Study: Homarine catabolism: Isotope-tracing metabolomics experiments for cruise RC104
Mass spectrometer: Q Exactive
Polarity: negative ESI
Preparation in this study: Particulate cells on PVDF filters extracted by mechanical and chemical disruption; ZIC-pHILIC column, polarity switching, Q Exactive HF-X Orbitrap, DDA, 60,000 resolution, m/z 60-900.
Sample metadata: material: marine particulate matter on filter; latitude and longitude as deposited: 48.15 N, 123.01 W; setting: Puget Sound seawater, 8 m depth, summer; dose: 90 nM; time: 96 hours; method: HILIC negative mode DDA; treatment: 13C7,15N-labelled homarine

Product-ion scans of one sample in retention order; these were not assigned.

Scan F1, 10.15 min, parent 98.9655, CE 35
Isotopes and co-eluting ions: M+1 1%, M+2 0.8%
67.3871 : 1000; 70.3604 : 883; 71.3253 : 881; 59.0332 : 804; 73.4033 : 795; 80.3516 : 721.

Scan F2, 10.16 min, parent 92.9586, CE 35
92.9587 : 1000; 65.0133 : 251; 73.0102 : 149; 65.9972 : 116; 65.0385 : 59; 74.9894 : 58; 51.9734 : 47.

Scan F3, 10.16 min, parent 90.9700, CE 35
90.9701 : 1000; 50.0024 : 210; 74.9895 : 192; 64.0180 : 40; 75.9609 : 27; 85.8896 : 17.

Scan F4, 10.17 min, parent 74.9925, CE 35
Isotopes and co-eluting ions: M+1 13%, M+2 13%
74.9925 : 1000; 59.9661 : 8.

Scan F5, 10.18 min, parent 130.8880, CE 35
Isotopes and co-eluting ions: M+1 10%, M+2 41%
130.8882 : 1000; 131.0353 : 9.

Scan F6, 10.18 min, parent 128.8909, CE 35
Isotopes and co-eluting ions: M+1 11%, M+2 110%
128.8910 : 1000.

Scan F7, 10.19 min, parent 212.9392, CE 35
64.9690 : 1000; 94.9796 : 644; 149.1155 : 590; 63.9612 : 447; 140.9177 : 425; 147.0998 : 383; 212.9390 : 277; 176.9705 : 232; 142.0040 : 226; 170.9366 : 211; 93.0527 : 173; 141.0005 : 170; 92.0493 : 157; 136.0428 : 119; 132.9901 : 117; 157.0150 : 112; 138.9102 : 94; 137.0462 : 91; 156.0114 : 80; 80.9639 : 78; 155.0009 : 74; 65.9684 : 74; 186.8819 : 72; 156.9118 : 54; 194.9368 : 44; 148.1124 : 41.

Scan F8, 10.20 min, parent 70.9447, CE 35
70.9448 : 1000; 50.1077 : 132; 50.3416 : 112; 65.5960 : 110; 52.7166 : 101; 53.0021 : 91.

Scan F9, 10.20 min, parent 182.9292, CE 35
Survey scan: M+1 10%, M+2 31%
61.9871 : 1000; 182.9293 : 504; 80.9156 : 258; 78.9176 : 232; 112.9219 : 49; 146.9510 : 45.

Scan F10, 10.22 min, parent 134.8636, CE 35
134.8643 : 1000; 99.9246 : 28.

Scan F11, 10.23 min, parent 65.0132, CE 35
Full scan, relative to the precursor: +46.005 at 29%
65.0133 : 1000; 64.0054 : 25; 64.9691 : 10.

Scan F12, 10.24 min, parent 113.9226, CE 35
113.9226 : 1000; 72.0079 : 107.

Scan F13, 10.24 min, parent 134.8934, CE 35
134.8934 : 1000; 99.9245 : 28.

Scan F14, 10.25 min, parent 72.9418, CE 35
72.9418 : 1000; 63.0477 : 113; 66.5803 : 106; 50.1668 : 97; 61.8373 : 94; 67.1130 : 93.

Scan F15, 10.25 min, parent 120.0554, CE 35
120.0555 : 1000; 61.9871 : 56; 79.0289 : 43; 65.0133 : 41; 79.9561 : 25; 73.0184 : 21; 73.0918 : 20; 69.9941 : 19; 57.0512 : 17.

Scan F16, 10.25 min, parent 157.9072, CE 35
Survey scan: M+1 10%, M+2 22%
61.9871 : 1000; 157.9073 : 667.

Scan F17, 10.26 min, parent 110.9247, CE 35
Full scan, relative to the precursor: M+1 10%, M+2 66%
110.9248 : 1000; 111.0189 : 6.

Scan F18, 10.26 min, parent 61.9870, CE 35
61.9871 : 1000.

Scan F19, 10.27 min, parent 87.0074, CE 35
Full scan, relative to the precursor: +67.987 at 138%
87.0075 : 1000; 78.8886 : 119; 77.0342 : 109; 53.0178 : 102.

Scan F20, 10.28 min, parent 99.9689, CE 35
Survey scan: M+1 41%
58.0286 : 1000.

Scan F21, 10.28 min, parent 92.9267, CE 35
92.9268 : 1000; 73.0102 : 41; 65.0133 : 40; 87.1118 : 18; 75.8762 : 16; 58.0082 : 14.

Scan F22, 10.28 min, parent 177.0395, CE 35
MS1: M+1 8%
87.0075 : 1000; 80.9156 : 411; 129.0182 : 115; 78.9176 : 106.

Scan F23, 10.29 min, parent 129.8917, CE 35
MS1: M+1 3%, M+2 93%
129.8918 : 1000; 65.0133 : 16; 89.0132 : 7.

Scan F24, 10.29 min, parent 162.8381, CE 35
162.8381 : 1000; 80.9156 : 40; 121.0508 : 28; 136.0504 : 8; 82.0397 : 6.

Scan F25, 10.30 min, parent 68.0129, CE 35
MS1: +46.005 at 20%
68.0130 : 1000; 50.0024 : 400; 65.9973 : 27.

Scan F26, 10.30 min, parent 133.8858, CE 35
133.8860 : 1000; 65.0133 : 34; 107.0239 : 19; 65.9973 : 12; 91.0288 : 10; 92.0241 : 8; 106.0400 : 7; 107.0349 : 6; 101.9463 : 5; 92.0129 : 5; 61.9818 : 5.

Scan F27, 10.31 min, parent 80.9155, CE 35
80.9155 : 1000; 80.9639 : 7.

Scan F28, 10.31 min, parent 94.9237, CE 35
76.9688 : 1000; 94.9238 : 71; 79.9561 : 43.

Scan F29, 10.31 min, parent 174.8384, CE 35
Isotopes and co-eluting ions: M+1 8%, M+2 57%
174.8383 : 1000; 80.9156 : 500; 78.9176 : 385.

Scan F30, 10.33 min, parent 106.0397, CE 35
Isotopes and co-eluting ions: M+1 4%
106.0398 : 1000; 65.0133 : 168; 64.0180 : 109; 59.9953 : 19; 79.0289 : 10.

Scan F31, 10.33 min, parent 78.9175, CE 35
78.9176 : 1000; 78.9578 : 5.

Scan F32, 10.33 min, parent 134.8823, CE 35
134.8826 : 1000; 99.9247 : 23; 75.0076 : 7.

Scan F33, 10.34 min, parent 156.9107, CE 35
61.9871 : 1000; 96.9754 : 416; 156.9111 : 396; 81.9519 : 119; 93.0527 : 96; 96.9838 : 54; 138.9862 : 51; 130.0400 : 49; 94.9796 : 40.

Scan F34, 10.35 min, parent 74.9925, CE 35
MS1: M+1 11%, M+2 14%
74.9925 : 1000.

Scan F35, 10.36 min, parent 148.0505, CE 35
148.0506 : 1000; 65.0132 : 268; 106.0398 : 158; 146.0965 : 124; 130.8880 : 112; 105.0445 : 110; 81.0443 : 107; 74.9926 : 97; 78.0038 : 95; 65.9972 : 94; 79.1098 : 93; 108.8543 : 83; 74.1014 : 79.

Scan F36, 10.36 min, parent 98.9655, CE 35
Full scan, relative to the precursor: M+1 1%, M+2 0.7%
80.7855 : 1000; 74.1902 : 878; 67.8264 : 876; 72.6955 : 873; 91.2795 : 785; 92.1594 : 785.

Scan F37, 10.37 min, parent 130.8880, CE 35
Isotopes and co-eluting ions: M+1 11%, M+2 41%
130.8881 : 1000.

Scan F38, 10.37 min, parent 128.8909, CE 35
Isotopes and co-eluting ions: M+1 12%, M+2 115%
128.8910 : 1000.

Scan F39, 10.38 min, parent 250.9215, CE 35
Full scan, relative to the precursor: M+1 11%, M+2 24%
214.9446 : 1000; 212.9477 : 776; 94.9796 : 398; 176.9704 : 78; 172.9333 : 55; 80.9638 : 48; 170.9366 : 43.

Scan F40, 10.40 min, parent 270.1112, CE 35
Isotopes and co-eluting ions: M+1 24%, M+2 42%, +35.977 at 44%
212.0746 : 1000; 144.9538 : 845; 224.9294 : 398; 130.8881 : 338; 212.9483 : 333; 110.9247 : 321; 174.8382 : 284; 122.9409 : 228; 58.9547 : 213.
